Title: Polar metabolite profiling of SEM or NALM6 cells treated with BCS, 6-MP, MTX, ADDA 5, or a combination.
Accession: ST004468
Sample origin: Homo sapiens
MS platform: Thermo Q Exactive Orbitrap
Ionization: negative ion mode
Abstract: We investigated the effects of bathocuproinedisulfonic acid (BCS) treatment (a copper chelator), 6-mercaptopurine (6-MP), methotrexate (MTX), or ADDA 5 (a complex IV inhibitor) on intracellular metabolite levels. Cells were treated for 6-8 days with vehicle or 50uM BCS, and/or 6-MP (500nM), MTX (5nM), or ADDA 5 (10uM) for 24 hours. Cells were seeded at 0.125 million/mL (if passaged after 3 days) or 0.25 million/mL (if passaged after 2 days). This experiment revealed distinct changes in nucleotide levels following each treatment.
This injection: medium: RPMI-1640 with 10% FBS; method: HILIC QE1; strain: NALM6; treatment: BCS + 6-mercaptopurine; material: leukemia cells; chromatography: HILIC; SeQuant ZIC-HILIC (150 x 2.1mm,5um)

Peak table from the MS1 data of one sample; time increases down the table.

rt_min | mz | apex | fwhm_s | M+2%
5.99 | 200.020 | 3.8e6 | 13 | -
5.99 | 119.035 | 3.3e6 | 16 | -
5.99 | 117.019 | 3.1e6 | 16 | -
5.99 | 321.002 | 3.0e6 | 8 | -
5.99 | 125.025 | 2.9e6 | 19 | -
5.99 | 161.009 | 2.7e6 | 18 | -
5.99 | 207.051 | 2.6e6 | 16 | -
5.99 | 137.036 | 2.5e6 | 18 | -
5.99 | 350.994 | 2.4e6 | 8 | -
5.99 | 273.073 | 2.3e6 | 8 | -
5.99 | 120.999 | 2.3e6 | 13 | -
5.99 | 71.014 | 2.3e6 | 18 | -
5.99 | 123.057 | 2.2e6 | 14 | -
5.99 | 109.041 | 2.2e6 | 16 | -
5.99 | 150.067 | 2.2e6 | 19 | -
5.99 | 142.015 | 2.1e6 | 14 | -
5.99 | 135.057 | 2.1e6 | 14 | -
5.99 | 139.999 | 2.0e6 | 13 | -
5.99 | 149.036 | 2.0e6 | 11 | -
5.99 | 146.046 | 2.0e6 | 13 | -
5.99 | 183.078 | 1.9e6 | 14 | -
5.99 | 189.041 | 1.8e6 | 19 | -
5.99 | 121.041 | 1.6e6 | 19 | -
5.99 | 155.046 | 1.5e6 | 16 | -
5.99 | 157.026 | 1.5e6 | 14 | -
5.99 | 217.036 | 1.5e6 | 18 | -
5.99 | 201.088 | 1.5e6 | 19 | -
5.99 | 164.059 | 1.4e6 | 11 | -
5.99 | 254.016 | 1.4e6 | 5 | -
5.99 | 165.997 | 1.4e6 | 14 | -
5.99 | 277.057 | 1.3e6 | 8 | -
5.99 | 126.020 | 1.3e6 | 51 | -
5.99 | 113.036 | 1.3e6 | 14 | -
5.99 | 169.062 | 1.2e6 | 16 | -
5.99 | 122.025 | 1.2e6 | 40 | -
5.99 | 183.030 | 1.1e6 | 19 | -
5.99 | 102.020 | 1.1e6 | 19 | -
5.99 | 187.025 | 9.7e5 | 16 | -
5.99 | 263.041 | 9.7e5 | 8 | -
5.99 | 219.015 | 9.3e5 | 14 | -
5.99 | 140.035 | 9.2e5 | 21 | -
5.99 | 171.041 | 9.1e5 | 18 | -
5.99 | 305.052 | 8.8e5 | 8 | -
5.99 | 116.035 | 8.7e5 | 16 | -
5.99 | 76.012 | 8.7e5 | 14 | -
5.99 | 139.051 | 8.3e5 | 19 | -
5.99 | 127.040 | 8.1e5 | 19 | -
5.99 | 380.057 | 8.1e5 | 8 | -
5.99 | 202.072 | 7.9e5 | 13 | -
5.99 | 131.035 | 7.8e5 | 30 | -
5.99 | 133.041 | 7.7e5 | 10 | -
5.99 | 215.068 | 6.8e5 | 14 | -
5.99 | 216.052 | 6.4e5 | 19 | -
5.99 | 154.051 | 6.3e5 | 18 | -
5.99 | 178.072 | 6.1e5 | 8 | -
5.99 | 125.036 | 5.9e5 | 21 | -
5.99 | 197.057 | 5.6e5 | 6 | -
5.99 | 184.025 | 5.6e5 | 16 | -
5.99 | 594.101 | 5.4e5 | 5 | -
5.99 | 199.073 | 5.3e5 | 11 | -
5.99 | 150.044 | 5.1e5 | 6 | -
5.99 | 124.004 | 4.9e5 | 6 | -
5.99 | 167.046 | 4.8e5 | 6 | -
6.01 | 303.084 | 9.7e5 | 8 | -
6.01 | 227.068 | 7.5e5 | 18 | -
6.01 | 300.073 | 5.6e5 | 8 | -
6.01 | 228.013 | 6.2e6 | 11 | -
6.01 | 298.003 | 6.1e6 | 7 | 4
6.01 | 518.964 | 4.7e6 | 8 | 14
6.01 | 113.025 | 2.3e6 | 19 | -
6.01 | 431.095 | 2.2e6 | 8 | -
6.01 | 272.003 | 2.0e6 | 7 | -
6.01 | 213.041 | 1.9e6 | 19 | -
6.01 | 436.046 | 1.6e6 | 8 | -
6.01 | 291.036 | 1.6e6 | 10 | -
6.01 | 265.057 | 1.5e6 | 8 | -
6.01 | 419.084 | 1.5e6 | 7 | -
6.01 | 201.052 | 1.3e6 | 14 | -
6.01 | 291.975 | 1.2e6 | 18 | -
6.01 | 385.090 | 1.2e6 | 8 | -
6.01 | 342.095 | 1.2e6 | 8 | -
6.01 | 301.068 | 9.6e5 | 8 | -
6.01 | 180.013 | 9.5e5 | 16 | -
6.01 | 413.084 | 9.5e5 | 5 | -
6.01 | 307.068 | 9.3e5 | 8 | -
6.01 | 351.012 | 9.2e5 | 10 | 100
6.01 | 389.074 | 8.5e5 | 8 | -
6.01 | 199.025 | 8.3e5 | 16 | -
6.01 | 273.062 | 7.7e5 | 8 | -
6.01 | 313.105 | 7.6e5 | 8 | -
6.01 | 156.030 | 6.6e5 | 19 | -
6.01 | 317.052 | 6.6e5 | 8 | -
6.01 | 244.008 | 6.2e5 | 5 | -
6.01 | 245.039 | 6.0e5 | 6 | -
6.01 | 439.046 | 5.7e5 | 8 | -
6.01 | 225.052 | 5.5e5 | 8 | -
6.01 | 457.057 | 5.4e5 | 5 | -
6.01 | 121.030 | 5.1e5 | 16 | -
6.01 | 211.073 | 4.7e5 | 16 | -
6.03 | 333.019 | 3.8e6 | 10 | -
6.04 | 289.029 | 2.5e6 | 6 | -
6.04 | 181.026 | 2.3e6 | 16 | -
6.04 | 152.035 | 1.3e6 | 18 | -
6.04 | 181.062 | 1.2e6 | 18 | -
6.04 | 163.052 | 7.9e5 | 19 | -
6.04 | 200.057 | 5.8e5 | 19 | -
6.07 | 169.992 | 5.5e6 | 32 | -
6.07 | 485.080 | 5.1e6 | 10 | -
6.07 | 426.938 | 4.7e6 | 3 | -
6.07 | 123.999 | 4.6e6 | 19 | -
6.07 | 586.993 | 4.3e6 | 3 | -
6.07 | 260.993 | 4.3e6 | 3 | -
6.07 | 390.037 | 4.1e6 | 3 | -
6.07 | 269.040 | 3.9e6 | 10 | -
6.07 | 201.982 | 3.8e6 | 6 | -
6.07 | 154.981 | 3.8e6 | 6 | -
6.07 | 593.960 | 3.7e6 | 3 | -
6.07 | 275.022 | 3.3e6 | 4 | -
6.07 | 275.997 | 3.3e6 | 14 | -
6.07 | 152.989 | 3.2e6 | 32 | -
6.07 | 363.038 | 2.9e6 | 3 | -
6.07 | 155.993 | 2.7e6 | 21 | -
6.07 | 229.977 | 2.4e6 | 3 | -
6.07 | 409.044 | 2.1e6 | 3 | -
6.07 | 199.983 | 1.9e6 | 50 | -
6.07 | 292.068 | 1.9e6 | 18 | -
6.07 | 322.981 | 1.7e6 | 3 | -
6.07 | 198.004 | 1.7e6 | 6 | -
6.07 | 302.052 | 1.7e6 | 8 | -
6.07 | 300.019 | 1.7e6 | 7 | -
6.07 | 428.078 | 1.6e6 | 9 | -
6.07 | 277.038 | 1.6e6 | 3 | -
6.07 | 300.037 | 1.5e6 | 3 | -
6.07 | 297.047 | 1.4e6 | 8 | -
6.07 | 406.068 | 1.3e6 | 5 | -
6.07 | 256.047 | 1.2e6 | 8 | -
6.07 | 303.036 | 1.2e6 | 11 | -
6.07 | 412.956 | 1.0e6 | 5 | -
6.07 | 406.045 | 1.0e6 | 4 | -
6.07 | 380.987 | 9.8e5 | 3 | -
6.07 | 122.991 | 9.8e5 | 29 | -
6.07 | 241.021 | 9.6e5 | 14 | -
6.07 | 105.016 | 9.5e5 | 13 | -
6.07 | 143.035 | 9.3e5 | 19 | -
6.07 | 258.062 | 9.3e5 | 8 | -
6.07 | 362.043 | 9.2e5 | 5 | -
6.07 | 244.047 | 9.0e5 | 8 | -
6.07 | 275.005 | 9.0e5 | 13 | -
6.07 | 169.014 | 8.9e5 | 19 | -
6.07 | 429.080 | 8.7e5 | 8 | -
6.07 | 279.036 | 8.5e5 | 4 | -
6.07 | 381.971 | 8.4e5 | 8 | -
6.07 | 361.023 | 8.3e5 | 8 | -
6.07 | 234.034 | 8.2e5 | 8 | -
6.07 | 338.976 | 8.1e5 | 3 | -
6.07 | 360.072 | 7.7e5 | 15 | -
6.07 | 398.958 | 7.5e5 | 4 | -
6.07 | 373.023 | 7.5e5 | 4 | -
6.07 | 228.052 | 7.5e5 | 8 | -
6.07 | 316.040 | 7.5e5 | 11 | -
6.07 | 229.959 | 7.1e5 | 8 | -
6.07 | 276.073 | 6.9e5 | 8 | -
6.07 | 489.008 | 6.6e5 | 6 | -
6.07 | 307.970 | 6.0e5 | 6 | -
6.07 | 334.023 | 6.0e5 | 8 | -
6.07 | 174.041 | 5.7e5 | 11 | -
6.07 | 375.057 | 5.6e5 | 5 | -
6.07 | 314.052 | 5.5e5 | 7 | -
6.07 | 139.004 | 5.4e5 | 19 | -
6.07 | 261.981 | 5.0e5 | 5 | -
6.07 | 108.022 | 4.9e5 | 10 | -
6.07 | 319.004 | 4.7e5 | 4 | -
6.07 | 379.030 | 4.6e5 | 10 | -
6.07 | 303.975 | 4.6e5 | 5 | -
6.07 | 177.031 | 4.6e5 | 11 | -
6.09 | 72.993 | 9.2e5 | 16 | -
6.09 | 191.011 | 4.9e5 | 10 | -
6.12 | 85.030 | 4.7e6 | 16 | -
6.12 | 218.036 | 4.3e6 | 14 | -
6.12 | 275.022 | 3.6e6 | 3 | -
6.12 | 322.004 | 3.6e6 | 3 | -
6.12 | 247.046 | 2.9e6 | 18 | -
6.12 | 188.025 | 2.7e6 | 10 | -
6.12 | 106.996 | 2.5e6 | 32 | -
6.12 | 230.011 | 2.5e6 | 14 | -
6.12 | 161.046 | 2.2e6 | 19 | -
6.12 | 494.069 | 2.0e6 | 3 | -
6.12 | 251.066 | 2.0e6 | 3 | -
6.12 | 192.052 | 1.8e6 | 16 | -
6.12 | 319.988 | 1.7e6 | 3 | -
6.12 | 276.988 | 1.5e6 | 4 | -
6.12 | 248.078 | 1.4e6 | 18 | -
6.12 | 377.054 | 1.3e6 | 3 | -
6.12 | 366.997 | 1.3e6 | 3 | -
6.12 | 229.083 | 1.1e6 | 8 | -
6.12 | 115.040 | 1.0e6 | 19 | -
6.12 | 277.038 | 1.0e6 | 4 | -
6.12 | 274.026 | 1.0e6 | 4 | -
6.12 | 193.036 | 9.4e5 | 16 | -
6.12 | 363.039 | 8.6e5 | 4 | -
